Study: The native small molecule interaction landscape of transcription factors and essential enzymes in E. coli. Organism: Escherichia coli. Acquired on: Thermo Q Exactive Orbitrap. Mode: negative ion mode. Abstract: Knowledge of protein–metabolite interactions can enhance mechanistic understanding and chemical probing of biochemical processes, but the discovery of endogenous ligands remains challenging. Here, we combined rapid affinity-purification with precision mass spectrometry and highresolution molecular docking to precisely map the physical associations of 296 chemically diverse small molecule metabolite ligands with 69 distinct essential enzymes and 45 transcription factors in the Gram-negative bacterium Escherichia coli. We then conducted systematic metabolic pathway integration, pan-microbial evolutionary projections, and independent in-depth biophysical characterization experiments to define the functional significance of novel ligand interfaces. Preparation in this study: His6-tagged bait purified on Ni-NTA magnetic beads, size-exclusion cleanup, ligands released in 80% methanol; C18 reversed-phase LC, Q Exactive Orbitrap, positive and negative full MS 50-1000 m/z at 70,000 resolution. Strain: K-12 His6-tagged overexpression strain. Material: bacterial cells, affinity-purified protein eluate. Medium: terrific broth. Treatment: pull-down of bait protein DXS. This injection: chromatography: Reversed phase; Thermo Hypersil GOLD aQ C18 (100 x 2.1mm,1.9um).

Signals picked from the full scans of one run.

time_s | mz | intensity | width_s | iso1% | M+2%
252 | 189.127 | 1.4e4 | 15 | - | -
252 | 359.171 | 1.4e4 | 8 | - | -
254 | 393.213 | 6.3e4 | 15 | - | -
254 | 121.075 | 2.0e4 | 5 | - | -
254 | 214.942 | 1.5e4 | 37 | - | -
254 | 195.050 | 1.5e4 | 14 | - | -
254 | 116.959 | 1.3e4 | 10 | - | -
255 | 311.186 | 5.1e4 | 6 | - | -
255 | 137.096 | 1.6e4 | 13 | - | -
255 | 180.102 | 1.5e4 | 9 | - | -
256 | 116.938 | 2.4e4 | 106 | - | -
258 | 255.160 | 1.6e4 | 20 | - | -
258 | 116.042 | 1.3e4 | 10 | - | -
259 | 165.091 | 1.8e4 | 59 | - | -
259 | 215.164 | 1.6e4 | 17 | - | -
260 | 194.045 | 7.9e4 | 9 | - | -
260 | 286.002 | 1.6e4 | 17 | - | -
260 | 193.050 | 1.5e4 | 5 | - | -
260 | 130.991 | 1.5e4 | 9 | - | -
260 | 133.065 | 1.5e4 | 15 | - | -
260 | 281.160 | 1.4e4 | 13 | - | -
261 | 345.155 | 2.0e4 | 95 | - | -
261 | 116.893 | 1.4e4 | 9 | - | -
263 | 187.133 | 3.6e4 | 165 | - | -
263 | 227.004 | 2.1e4 | 75 | - | -
263 | 171.847 | 1.5e4 | 24 | - | -
263 | 168.022 | 1.5e4 | 8 | - | -
263 | 186.121 | 1.4e4 | 8 | - | -
264 | 135.047 | 2.1e4 | 17 | - | -
264 | 409.208 | 1.7e4 | 23 | - | -
264 | 480.852 | 1.5e4 | 9 | - | -
264 | 247.170 | 1.4e4 | 28 | - | -
264 | 213.025 | 1.3e4 | 10 | - | -
265 | 121.031 | 4.8e4 | 144 | - | -
265 | 214.942 | 1.5e4 | 8 | - | -
265 | 209.154 | 1.3e4 | 15 | - | -
267 | 109.039 | 1.8e4 | 141 | - | -
268 | 198.113 | 1.1e5 | 9 | - | -
268 | 182.008 | 2.7e4 | 13 | - | -
268 | 149.079 | 1.5e4 | 15 | - | -
268 | 187.116 | 1.5e4 | 5 | - | -
269 | 154.123 | 2.4e4 | 5 | - | -
269 | 293.175 | 1.8e4 | 52 | - | -
269 | 230.946 | 1.7e4 | 49 | - | -
269 | 233.191 | 1.6e4 | 9 | - | -
269 | 201.149 | 1.6e4 | 42 | - | -
269 | 281.139 | 1.6e4 | 22 | - | -
270 | 235.072 | 5.3e4 | 6 | - | -
270 | 134.972 | 1.6e4 | 36 | - | -
272 | 194.988 | 2.2e4 | 63 | - | -
272 | 325.165 | 1.5e4 | 17 | - | -
273 | 146.986 | 6.8e4 | 24 | - | -
273 | 301.165 | 2.5e4 | 93 | - | -
273 | 169.069 | 1.6e4 | 13 | - | -
273 | 242.103 | 1.6e4 | 32 | - | -
273 | 130.094 | 1.5e4 | 9 | - | -
273 | 148.039 | 1.4e4 | 14 | - | -
273 | 116.042 | 1.4e4 | 14 | - | -
274 | 135.047 | 2.4e4 | 6 | - | -
274 | 451.254 | 2.4e4 | 22 | - | -
274 | 210.983 | 2.3e4 | 22 | - | -
274 | 225.185 | 1.9e4 | 240 | - | -
274 | 116.961 | 1.5e4 | 15 | - | -
274 | 233.066 | 1.5e4 | 5 | - | -
275 | 186.121 | 1.3e4 | 13 | - | -
277 | 315.181 | 2.7e4 | 66 | - | -
277 | 327.145 | 1.6e4 | 27 | - | -
277 | 157.013 | 1.5e4 | 19 | - | -
278 | 207.138 | 7.4e4 | 17 | - | -
278 | 226.071 | 4.6e4 | 20 | - | -
278 | 401.327 | 2.6e4 | 312 | - | -
278 | 279.087 | 2.2e4 | 6 | - | -
278 | 311.150 | 1.5e4 | 10 | - | -
278 | 224.915 | 1.5e4 | 18 | - | -
278 | 133.065 | 1.3e4 | 9 | - | -
279 | 228.160 | 1.1e5 | 8 | - | -
279 | 257.175 | 2.1e4 | 8 | - | -
279 | 271.155 | 1.9e4 | 26 | - | -
282 | 173.117 | 4.6e4 | 364 | - | -
282 | 341.288 | 1.8e4 | 49 | - | -
282 | 270.215 | 1.8e4 | 22 | - | -
283 | 165.058 | 1.4e5 | 9 | - | -
283 | 194.939 | 4.0e4 | 289 | - | -
283 | 174.949 | 2.2e4 | 205 | - | -
283 | 168.102 | 1.9e4 | 40 | - | -
283 | 150.956 | 1.9e4 | 71 | - | -
284 | 131.053 | 2.0e4 | 224 | - | -
287 | 182.008 | 5.5e4 | 8 | - | -
287 | 107.016 | 1.8e4 | 79 | - | -
287 | 359.171 | 1.7e4 | 46 | - | -
287 | 187.115 | 1.7e4 | 14 | - | -
287 | 250.144 | 1.5e4 | 23 | - | -
287 | 244.985 | 1.5e4 | 6 | - | -
288 | 456.803 | 2.4e4 | 132 | - | -
288 | 350.839 | 1.8e4 | 100 | - | -
288 | 202.108 | 1.6e4 | 23 | - | -
288 | 233.190 | 1.5e4 | 19 | - | -
290 | 138.018 | 3.5e4 | 251 | - | -
290 | 285.207 | 3.1e4 | 8 | - | -
290 | 196.061 | 2.7e4 | 106 | - | -
290 | 171.847 | 2.0e4 | 34 | - | -
291 | 188.100 | 1.8e4 | 187 | - | -
291 | 186.981 | 1.6e4 | 14 | - | -
292 | 331.000 | 2.9e4 | 315 | - | -
292 | 149.063 | 2.8e4 | 205 | - | -
292 | 1381.968 | 2.1e4 | 34 | - | -
292 | 154.964 | 1.8e4 | 8 | - | -
292 | 150.063 | 1.8e4 | 43 | - | -
292 | 201.039 | 1.4e4 | 14 | - | -
293 | 144.054 | 1.5e4 | 8 | - | -
295 | 241.144 | 9.4e4 | 25 | - | -
296 | 302.985 | 2.2e4 | 105 | - | -
297 | 173.956 | 8.4e4 | 216 | - | -
297 | 201.149 | 2.2e4 | 13 | - | -
297 | 305.124 | 1.9e4 | 31 | - | -
297 | 165.091 | 1.8e4 | 33 | - | -
297 | 269.077 | 1.7e4 | 14 | - | -
297 | 210.040 | 1.6e4 | 41 | - | -
297 | 181.013 | 1.5e4 | 15 | - | -
300 | 232.924 | 1.0e5 | 115 | - | -
300 | 219.050 | 1.7e4 | 17 | - | -
300 | 317.124 | 1.5e4 | 31 | - | -
300 | 233.924 | 1.4e4 | 8 | - | -
301 | 174.954 | 6.4e4 | 181 | - | -
301 | 155.946 | 4.8e4 | 187 | - | -
301 | 156.943 | 3.4e4 | 60 | - | -
301 | 207.050 | 2.4e4 | 228 | - | -
301 | 247.082 | 2.2e4 | 59 | - | -
301 | 405.213 | 1.6e4 | 10 | - | -
301 | 311.150 | 1.5e4 | 27 | - | -
302 | 132.867 | 3.1e4 | 33 | - | -
302 | 297.170 | 1.8e4 | 18 | - | -
302 | 137.096 | 1.5e4 | 24 | - | -
302 | 180.998 | 1.5e4 | 9 | - | -
304 | 176.935 | 4.4e4 | 24 | - | -
304 | 145.068 | 1.7e4 | 17 | - | -
304 | 287.150 | 1.6e4 | 9 | - | -
305 | 208.934 | 4.1e4 | 38 | - | -
305 | 166.992 | 2.6e4 | 6 | - | -
305 | 391.197 | 2.4e4 | 108 | - | -
305 | 271.191 | 2.4e4 | 6 | - | -
305 | 154.964 | 1.4e4 | 8 | - | -
306 | 155.030 | 3.9e4 | 8 | - | -
306 | 166.983 | 3.2e4 | 179 | - | -
306 | 261.098 | 2.2e4 | 19 | - | -
306 | 153.966 | 2.2e4 | 225 | - | -
306 | 134.864 | 1.9e4 | 8 | - | -
306 | 223.097 | 1.8e4 | 189 | - | -
306 | 211.170 | 1.7e4 | 14 | - | -
307 | 118.997 | 2.9e4 | 50 | - | -
307 | 214.859 | 2.8e4 | 32 | - | -
307 | 313.931 | 2.6e4 | 37 | - | -
307 | 290.893 | 2.4e4 | 34 | - | -
307 | 294.831 | 2.0e4 | 6 | - | -
307 | 212.092 | 1.7e4 | 22 | - | -
307 | 251.128 | 1.3e4 | 9 | - | -
307 | 299.222 | 1.3e4 | 6 | - | -
309 | 193.035 | 2.0e4 | 120 | - | -
309 | 249.098 | 1.8e4 | 54 | - | -
309 | 107.016 | 1.8e4 | 38 | - | -
309 | 269.175 | 1.5e4 | 24 | - | -
310 | 217.853 | 6.6e4 | 22 | - | -
310 | 327.145 | 1.7e4 | 30 | - | -
311 | 256.846 | 4.0e4 | 19 | - | -
311 | 300.810 | 2.4e4 | 20 | - | -
311 | 109.028 | 1.9e4 | 56 | - | -
311 | 278.828 | 1.9e4 | 23 | - | -
312 | 1381.969 | 2.0e4 | 25 | - | -
312 | 281.139 | 2.0e4 | 28 | - | -
314 | 343.176 | 1.8e4 | 25 | - | -
314 | 218.851 | 1.6e4 | 9 | - | -
315 | 178.843 | 2.7e4 | 39 | - | -
315 | 144.102 | 1.9e4 | 13 | - | -
316 | 196.909 | 7.2e4 | 113 | - | -
316 | 270.888 | 3.6e4 | 60 | - | -
316 | 180.841 | 2.9e4 | 39 | - | -
316 | 176.894 | 2.1e4 | 71 | - | -
316 | 269.077 | 1.9e4 | 14 | - | -
316 | 340.794 | 1.8e4 | 13 | - | -
316 | 338.795 | 1.7e4 | 6 | - | -
318 | 330.308 | 1.5e4 | 15 | - | -
318 | 150.001 | 1.3e4 | 9 | - | -
319 | 134.067 | 2.3e4 | 18 | - | -
319 | 206.897 | 1.6e4 | 10 | - | -
319 | 287.150 | 1.4e4 | 11 | - | -
320 | 240.087 | 5.5e4 | 20 | - | -
320 | 163.087 | 3.1e4 | 296 | - | -
320 | 130.991 | 1.8e4 | 20 | - | -
321 | 247.170 | 1.7e4 | 13 | - | -
323 | 244.874 | 5.9e4 | 62 | - | -
323 | 204.945 | 4.3e4 | 5 | - | -
323 | 206.943 | 3.0e4 | 5 | - | -
323 | 168.056 | 1.8e4 | 29 | - | -
323 | 285.098 | 1.7e4 | 70 | - | -
323 | 211.060 | 1.6e4 | 10 | - | -
323 | 233.190 | 1.4e4 | 17 | - | -
325 | 194.988 | 2.2e4 | 9 | - | -
325 | 343.139 | 1.8e4 | 13 | - | -
325 | 207.102 | 1.6e4 | 17 | - | -
326 | 146.992 | 3.1e4 | 197 | - | -
326 | 158.992 | 2.0e4 | 48 | - | -
326 | 241.870 | 1.9e4 | 22 | - | -
326 | 211.170 | 1.6e4 | 9 | - | -
326 | 389.181 | 1.4e4 | 15 | - | -
328 | 343.212 | 2.2e4 | 6 | - | -
328 | 201.149 | 1.7e4 | 22 | - | -
328 | 189.127 | 1.7e4 | 15 | - | -
328 | 174.949 | 1.5e4 | 13 | - | -
329 | 285.207 | 2.9e4 | 5 | - | -
329 | 135.047 | 2.5e4 | 113 | - | -
329 | 197.902 | 2.3e4 | 85 | - | -
329 | 262.852 | 1.9e4 | 31 | - | -
329 | 218.895 | 1.8e4 | 24 | - | -
332 | 311.186 | 1.5e5 | 6 | - | -
332 | 179.074 | 1.1e5 | 8 | - | -
332 | 215.164 | 6.0e4 | 10 | - | -
332 | 138.909 | 2.8e4 | 81 | - | -
332 | 324.859 | 2.2e4 | 27 | - | -
333 | 297.170 | 1.7e4 | 20 | - | -
333 | 227.986 | 1.6e4 | 9 | - | -
333 | 281.139 | 1.5e4 | 15 | - | -
334 | 188.938 | 7.8e4 | 48 | - | -
334 | 284.867 | 5.2e4 | 58 | - | -
334 | 166.956 | 3.1e4 | 42 | - | -
334 | 140.977 | 2.9e4 | 43 | - | -
334 | 330.308 | 1.8e4 | 11 | - | -
334 | 180.102 | 1.6e4 | 15 | - | -
335 | 334.896 | 1.0e5 | 36 | - | -
335 | 294.903 | 5.5e4 | 43 | - | -
335 | 160.083 | 4.7e4 | 19 | - | -
335 | 161.063 | 3.5e4 | 34 | - | -
335 | 188.100 | 1.9e4 | 43 | - | -
335 | 145.068 | 1.7e4 | 17 | - | -
335 | 202.952 | 1.7e4 | 20 | - | -
335 | 191.070 | 1.5e4 | 9 | - | -
337 | 400.867 | 7.7e4 | 36 | - | -
337 | 150.008 | 3.2e4 | 76 | - | -
337 | 271.228 | 1.6e4 | 41 | - | -
338 | 277.144 | 6.7e4 | 6 | - | -
338 | 440.860 | 4.5e4 | 33 | - | -
338 | 350.839 | 2.7e4 | 51 | - | -
339 | 190.954 | 4.3e4 | 47 | - | -
339 | 147.080 | 2.6e4 | 22 | - | -
339 | 144.974 | 2.5e4 | 45 | - | -
339 | 612.796 | 1.7e4 | 17 | - | -
339 | 149.096 | 1.5e4 | 10 | - | -
340 | 256.926 | 2.8e4 | 42 | - | -
340 | 296.919 | 2.5e4 | 32 | - | -
340 | 131.053 | 1.7e4 | 17 | - | -
340 | 201.149 | 1.7e4 | 8 | - | -
340 | 174.048 | 1.6e4 | 27 | - | -
342 | 506.831 | 2.4e4 | 31 | - | -
342 | 362.891 | 2.0e4 | 23 | - | -
342 | 221.066 | 1.8e4 | 29 | - | -
343 | 184.967 | 5.6e4 | 45 | - | -
343 | 456.803 | 2.6e4 | 45 | - | -
343 | 187.115 | 1.7e4 | 13 | - | -
344 | 244.985 | 1.5e5 | 10 | - | -
344 | 180.988 | 9.3e4 | 11 | - | -
344 | 390.831 | 3.2e4 | 50 | - | -
344 | 299.186 | 2.5e4 | 43 | - | -
344 | 174.949 | 1.9e4 | 9 | - | -
346 | 209.154 | 2.9e4 | 20 | - | -
346 | 546.824 | 2.5e4 | 23 | - | -
346 | 209.118 | 1.9e4 | 105 | - | -
346 | 269.078 | 1.5e4 | 15 | - | -
348 | 122.966 | 9.2e4 | 50 | - | -
348 | 175.087 | 2.0e4 | 17 | - | -
348 | 144.054 | 1.6e4 | 8 | - | -
348 | 389.181 | 1.5e4 | 11 | - | -
349 | 167.107 | 1.8e4 | 22 | - | -
349 | 169.069 | 1.8e4 | 73 | - | -
349 | 230.945 | 1.5e4 | 24 | - | -
351 | 163.079 | 2.6e4 | 80 | - | -
351 | 162.076 | 2.5e4 | 61 | - | -
351 | 254.103 | 2.3e4 | 6 | - | -
351 | 269.175 | 2.0e4 | 36 | - | -
351 | 133.065 | 1.7e4 | 10 | - | -
351 | 249.098 | 1.3e4 | 8 | - | -
352 | 223.097 | 1.8e4 | 51 | - | -
352 | 144.990 | 1.4e4 | 9 | - | -
353 | 118.040 | 2.5e4 | 303 | - | -
354 | 207.102 | 1.7e4 | 14 | - | -
354 | 293.124 | 1.5e4 | 15 | - | -
356 | 387.202 | 1.8e4 | 42 | - | -
356 | 341.197 | 1.5e4 | 14 | - | -
357 | 204.087 | 1.9e4 | 11 | - | -
357 | 275.150 | 1.8e4 | 52 | - | -
358 | 237.113 | 3.0e4 | 35 | - | -
358 | 193.086 | 2.5e4 | 276 | - | -
358 | 187.115 | 1.8e4 | 10 | - | -
358 | 225.185 | 1.8e4 | 29 | - | -
360 | 168.056 | 2.8e4 | 52 | - | -
360 | 154.964 | 1.6e4 | 8 | - | -
361 | 271.191 | 4.8e4 | 11 | - | -
361 | 181.035 | 2.7e4 | 39 | - | -
361 | 285.171 | 1.7e4 | 9 | - | -
361 | 237.134 | 1.6e4 | 14 | - | -
362 | 209.118 | 1.8e4 | 15 | - | -
363 | 140.985 | 2.8e4 | 222 | - | -
363 | 130.991 | 1.6e4 | 5 | - | -
365 | 125.899 | 1.4e5 | 122 | - | -
366 | 242.220 | 2.5e4 | 315 | - | -
367 | 166.992 | 6.6e4 | 10 | - | -
367 | 135.029 | 5.9e4 | 227 | - | -
367 | 221.081 | 2.4e4 | 6 | - | -
367 | 195.050 | 2.3e4 | 48 | - | -
367 | 177.055 | 2.1e4 | 32 | - | -
367 | 202.108 | 2.0e4 | 14 | - | -
367 | 271.155 | 1.8e4 | 18 | - | -
368 | 302.985 | 2.0e4 | 64 | - | -
368 | 303.108 | 1.7e4 | 11 | - | -
370 | 230.985 | 1.6e5 | 6 | - | -
370 | 177.076 | 1.4e5 | 328 | - | -
370 | 273.883 | 1.3e5 | 83 | - | -
370 | 294.982 | 5.2e4 | 8 | - | -
370 | 191.055 | 4.7e4 | 184 | - | -
370 | 163.024 | 3.9e4 | 180 | - | -
370 | 313.931 | 3.2e4 | 23 | - | -
370 | 193.035 | 1.9e4 | 48 | - | -
370 | 107.016 | 1.7e4 | 33 | - | -
370 | 242.103 | 1.6e4 | 28 | - | -
371 | 350.860 | 7.2e4 | 40 | - | -
371 | 287.143 | 6.7e4 | 16 | - | -
371 | 235.953 | 6.0e4 | 28 | - | -
371 | 175.024 | 3.5e4 | 158 | - | -
371 | 290.893 | 3.2e4 | 22 | - | -
371 | 176.935 | 2.9e4 | 13 | - | -
371 | 171.977 | 2.9e4 | 202 | - | -
371 | 405.079 | 2.2e4 | 13 | - | -
371 | 195.029 | 2.0e4 | 9 | - | -
371 | 235.118 | 2.0e4 | 56 | - | -
371 | 109.028 | 1.8e4 | 11 | - | -
371 | 194.988 | 1.7e4 | 37 | - | -
371 | 210.040 | 1.7e4 | 9 | - | -
371 | 281.139 | 1.6e4 | 30 | - | -
372 | 327.181 | 7.3e4 | 9 | - | -
372 | 191.019 | 7.0e4 | 57 | - | -
373 | 256.846 | 6.0e4 | 67 | - | -
373 | 297.170 | 2.7e4 | 56 | - | -
373 | 188.100 | 2.0e4 | 24 | - | -
373 | 225.025 | 1.7e4 | 10 | - | -
375 | 261.222 | 2.6e4 | 301 | - | -
375 | 196.895 | 2.0e4 | 8 | - | -
375 | 134.046 | 1.6e4 | 11 | - | -
376 | 193.090 | 1.1e5 | 5 | - | -
376 | 270.904 | 5.0e4 | 66 | - | -
376 | 233.066 | 2.0e4 | 24 | - | -
376 | 168.102 | 1.9e4 | 62 | - | -
376 | 165.091 | 1.8e4 | 47 | - | -
377 | 176.894 | 2.5e4 | 20 | - | -
377 | 165.058 | 2.1e4 | 21 | - | -
377 | 133.065 | 2.0e4 | 20 | - | -
379 | 269.175 | 1.8e4 | 6 | - | -
381 | 236.979 | 1.2e5 | 10 | - | -
381 | 241.976 | 7.8e4 | 66 | - | -
381 | 218.104 | 7.7e4 | 9 | - | -
381 | 274.880 | 6.2e4 | 55 | - | -
381 | 307.155 | 2.9e4 | 6 | - | -
381 | 197.902 | 2.5e4 | 15 | - | -
381 | 162.048 | 2.5e4 | 305 | - | -
381 | 165.003 | 2.5e4 | 185 | - | -
381 | 127.002 | 2.3e4 | 109 | - | -
381 | 221.102 | 2.1e4 | 47 | - | -
381 | 109.028 | 1.7e4 | 6 | - | -
382 | 286.002 | 4.4e4 | 66 | - | -
382 | 195.065 | 2.2e4 | 264 | - | -
384 | 369.300 | 4.2e4 | 9 | - | -
384 | 154.013 | 2.1e4 | 14 | - | -
384 | 127.014 | 1.8e4 | 108 | - | -
384 | 223.097 | 1.8e4 | 13 | - | -
385 | 161.035 | 2.6e4 | 153 | - | -
385 | 150.055 | 2.6e4 | 224 | - | -
385 | 162.018 | 2.3e4 | 237 | - | -
386 | 334.797 | 3.0e4 | 39 | - | -
386 | 249.149 | 2.6e4 | 215 | - | -
386 | 137.096 | 2.0e4 | 28 | - | -
389 | 236.105 | 1.2e5 | 5 | - | -
389 | 221.154 | 8.3e4 | 5 | - | -
389 | 225.149 | 4.5e4 | 48 | - | -
389 | 209.154 | 4.1e4 | 31 | - | -
389 | 195.138 | 3.0e4 | 49 | - | -
389 | 260.852 | 2.6e4 | 21 | - | -
389 | 287.150 | 2.5e4 | 5 | - | -
389 | 357.155 | 2.1e4 | 9 | - | -
390 | 309.170 | 1.6e5 | 10 | - | -
390 | 250.144 | 6.5e4 | 19 | - | -
390 | 329.233 | 2.7e4 | 19 | - | -
390 | 383.316 | 2.6e4 | 5 | - | -
390 | 144.102 | 2.2e4 | 25 | - | -
390 | 342.798 | 2.1e4 | 15 | - | -
390 | 315.181 | 2.0e4 | 29 | - | -
391 | 295.155 | 5.5e4 | 10 | - | -
392 | 221.122 | 8.9e4 | 15 | - | -
392 | 147.083 | 6.5e4 | 40 | - | -
392 | 299.186 | 2.9e4 | 35 | - | -
394 | 337.796 | 3.6e4 | 49 | - | -
394 | 301.038 | 3.5e4 | 49 | - | -
394 | 177.094 | 3.5e4 | 35 | - | -
394 | 152.985 | 2.7e4 | 141 | - | -
